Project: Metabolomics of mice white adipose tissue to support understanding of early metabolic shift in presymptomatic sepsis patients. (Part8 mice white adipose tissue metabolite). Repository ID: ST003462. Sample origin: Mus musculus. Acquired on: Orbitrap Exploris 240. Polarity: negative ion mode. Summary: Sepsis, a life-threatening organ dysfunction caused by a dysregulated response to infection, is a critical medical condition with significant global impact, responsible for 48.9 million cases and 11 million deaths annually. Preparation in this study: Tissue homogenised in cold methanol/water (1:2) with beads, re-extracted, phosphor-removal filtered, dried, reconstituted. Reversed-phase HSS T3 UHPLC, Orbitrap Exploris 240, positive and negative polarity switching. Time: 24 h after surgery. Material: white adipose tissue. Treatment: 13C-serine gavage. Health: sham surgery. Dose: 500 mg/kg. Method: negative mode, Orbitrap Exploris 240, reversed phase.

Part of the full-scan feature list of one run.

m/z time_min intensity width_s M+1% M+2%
213.873 2.39 7.4e4 11 - -
656.715 2.39 3.9e4 10 - -
305.932 2.40 5.4e4 4 - -
143.884 2.41 5.3e4 12 - -
285.874 2.41 4.9e4 4 - -
295.903 2.41 4.9e4 4 - -
283.856 2.41 4.4e4 10 - -
101.934 2.41 4.3e4 6 - -
115.004 2.41 4.2e4 4 - -
235.919 2.42 7.9e4 4 - -
201.957 2.42 5.6e4 3 - -
147.030 2.44 1.9e5 5 10 -
129.019 2.44 5.4e4 5 - -
339.838 2.46 7.3e4 6 20 -
111.020 2.46 6.2e4 2 - -
359.996 2.47 1.4e5 5 21 16
358.988 2.47 1.2e5 4 - -
430.942 2.47 4.2e4 4 - -
188.941 2.48 7.4e4 7 14 -
667.078 2.48 3.9e4 3 57 48
505.926 2.50 4.7e4 6 - -
219.845 2.53 2.2e5 109 - -
255.822 2.53 8.5e4 98 - -
221.842 2.54 1.3e5 110 - -
257.819 2.54 1.0e5 76 - -
102.934 2.54 5.9e4 9 - -
265.851 2.54 5.2e4 98 - -
199.805 2.54 5.2e4 50 - -
259.816 2.54 3.9e4 42 - -
133.907 2.57 8.1e4 7 - -
91.912 2.58 6.4e4 8 - -
116.928 2.60 2.7e5 111 - -
144.923 2.60 2.2e5 5 5 -
173.926 2.60 1.6e5 8 - -
129.867 2.60 1.4e5 11 - -
119.908 2.60 1.3e5 5 - -
85.947 2.60 1.2e5 7 - -
101.934 2.60 9.3e4 3 - -
171.947 2.60 7.7e4 8 - -
102.934 2.60 7.3e4 8 - -
201.957 2.60 6.8e4 5 - -
115.921 2.60 6.6e4 4 - -
134.895 2.60 6.1e4 4 - -
163.897 2.60 5.4e4 7 - -
99.926 2.60 5.0e4 5 - -
121.904 2.60 4.0e4 6 - -
272.958 2.62 1.8e5 5 11 -
218.939 2.62 7.8e4 5 - -
300.903 2.62 5.9e4 5 - -
292.871 2.62 4.0e4 5 - -
252.900 2.63 3.0e5 5 - -
254.897 2.63 2.0e5 5 - -
288.877 2.63 1.4e5 5 - -
290.874 2.63 1.3e5 5 - -
228.968 2.63 8.2e4 5 - -
298.906 2.63 7.9e4 5 - -
227.960 2.63 4.7e4 5 - -
159.869 2.70 4.1e4 28 - -
102.949 2.71 2.8e5 9 - -
258.182 2.71 1.1e5 4 - -
117.936 2.73 4.2e4 110 - -
133.907 2.77 1.0e5 14 - -
163.847 2.78 2.6e5 50 - -
161.850 2.78 2.4e5 49 - -
129.867 2.78 1.6e5 69 - -
102.949 2.85 2.5e5 6 - -
133.907 2.85 9.4e4 3 - -
123.902 2.86 1.6e5 30 - -
248.904 2.86 8.0e4 90 - -
322.045 2.90 2.4e5 5 11 -
145.941 2.90 5.1e4 61 - -
102.934 2.92 7.5e4 15 - -
463.794 2.92 4.7e4 80 - -
133.907 2.95 9.4e4 7 - -
245.114 3.04 1.9e5 5 12 -
133.907 3.04 1.0e5 12 - -
102.934 3.04 7.4e4 10 - -
230.843 3.06 4.6e4 48 - -
311.974 3.07 4.5e4 6 - -
187.109 3.09 2.8e5 5 8 -
332.031 3.09 5.5e4 4 - -
322.002 3.09 4.3e4 4 - -
153.913 3.10 1.5e5 90 - -
123.902 3.11 1.5e5 35 - -
102.933 3.14 7.4e4 6 - -
237.930 3.14 3.9e4 76 - -
199.899 3.15 1.9e5 90 - -
148.879 3.15 8.6e4 50 - -
220.909 3.15 5.7e4 89 - -
240.872 3.15 5.0e4 50 - -
192.929 3.16 4.4e4 109 - -
129.936 3.20 2.4e5 13 - -
352.854 3.20 6.7e4 79 - -
101.934 3.20 4.4e4 5 - -
119.908 3.21 7.0e4 7 - -
322.045 3.24 1.6e5 5 10 -
68.996 3.25 2.9e5 3 - -
133.907 3.28 1.0e5 8 - -
171.879 3.28 4.6e4 49 - -
265.890 3.29 8.6e4 49 - -
102.949 3.32 2.9e5 7 - -
465.787 3.32 9.8e4 91 38 -
288.084 3.32 4.7e4 6 - -
155.874 3.34 2.0e5 59 - -
157.872 3.34 1.4e5 72 - -
126.881 3.34 1.2e5 7 - -
387.001 3.34 8.2e4 4 12 -
366.943 3.34 7.9e4 6 - -
326.830 3.34 6.9e4 20 - -
187.861 3.34 5.3e4 7 - -
137.036 3.34 5.2e4 5 - -
368.940 3.34 4.8e4 6 - -
98.907 3.34 4.4e4 8 - -
136.863 3.35 1.4e5 14 - -
338.859 3.35 7.1e4 92 - -
376.972 3.35 6.2e4 6 - -
344.866 3.35 5.4e4 96 - -
197.890 3.35 4.1e4 8 - -
102.949 3.36 2.8e5 17 - -
249.091 3.36 4.9e4 5 - -
231.871 3.38 8.0e4 110 - -
102.933 3.41 6.9e4 4 - -
133.907 3.42 1.1e5 16 - -
288.120 3.42 6.2e4 5 - -
143.884 3.45 8.7e4 79 - -
102.934 3.45 7.7e4 7 - -
155.910 3.45 5.5e4 90 - -
500.785 3.45 4.0e4 69 - -
209.834 3.46 1.9e5 26 - -
187.874 3.46 1.9e5 80 - -
189.871 3.46 1.3e5 80 - -
238.875 3.46 1.2e5 80 - -
213.873 3.46 1.1e5 80 - -
197.808 3.46 9.6e4 26 - -
195.811 3.46 8.8e4 17 - -
165.844 3.46 7.3e4 29 - -
228.846 3.46 6.9e4 26 - -
283.856 3.46 6.3e4 26 - -
157.863 3.46 5.2e4 27 - -
126.874 3.46 4.5e4 26 - -
244.130 3.49 6.4e4 5 - -
173.093 3.55 1.2e5 5 9 -
242.887 3.57 6.3e4 30 - -
145.881 3.60 5.8e4 29 - -
210.879 3.60 5.5e4 28 - -
144.923 3.61 1.7e5 14 - -
323.029 3.61 1.5e5 6 13 -
173.926 3.61 1.4e5 17 - -
119.908 3.61 1.2e5 7 - -
85.947 3.61 9.6e4 14 - -
115.921 3.61 7.5e4 3 - -
101.934 3.61 6.6e4 5 - -
134.895 3.61 5.7e4 5 - -
309.856 3.61 5.2e4 75 - -
99.926 3.61 4.5e4 7 - -
102.949 3.66 2.8e5 8 - -
656.715 3.66 8.6e4 66 35 23
453.786 3.67 6.9e4 77 - -
498.785 3.67 5.5e4 80 - -
496.790 3.67 5.0e4 91 - -
134.047 3.69 4.9e4 7 - -
123.878 3.70 9.4e4 30 - -
123.902 3.71 1.6e5 11 - -
169.907 3.71 6.6e4 91 - -
293.885 3.73 9.3e4 79 - -
119.908 3.73 6.7e4 5 - -
166.013 3.76 8.3e4 5 - -
311.944 3.76 7.1e4 6 - -
266.946 3.76 5.3e4 4 - -
122.000 3.76 5.3e4 4 - -
335.050 3.78 1.2e5 4 - -
244.130 3.78 9.8e4 6 13 -
312.952 3.78 7.1e4 6 - -
237.933 3.78 6.5e4 5 - -
227.905 3.78 4.3e4 4 - -
301.915 3.78 4.3e4 5 - -
281.014 3.79 7.1e4 6 - -
264.920 3.79 6.9e4 6 - -
247.962 3.79 6.6e4 4 - -
266.917 3.79 4.6e4 6 - -
124.015 3.79 4.2e4 5 - -
102.949 3.81 2.9e5 7 - -
596.882 3.83 7.6e4 5 28 -
290.929 3.83 4.5e4 4 - -
256.949 3.83 4.1e4 3 - -
360.099 3.84 1.7e5 3 - -
264.981 3.84 1.4e5 4 - -
342.997 3.84 1.0e5 4 - -
231.020 3.84 7.8e4 4 - -
254.952 3.84 7.3e4 4 - -
433.949 3.84 6.6e4 4 36 -
389.003 3.84 5.3e4 4 - -
321.015 3.84 5.2e4 4 - -
474.092 3.84 4.7e4 3 - -
266.978 3.84 4.5e4 4 - -
332.969 3.84 4.5e4 4 - -
406.105 3.84 3.9e4 3 - -
276.018 3.85 1.5e5 5 11 16
187.861 3.85 7.2e4 7 - -
265.989 3.85 5.1e4 5 - -
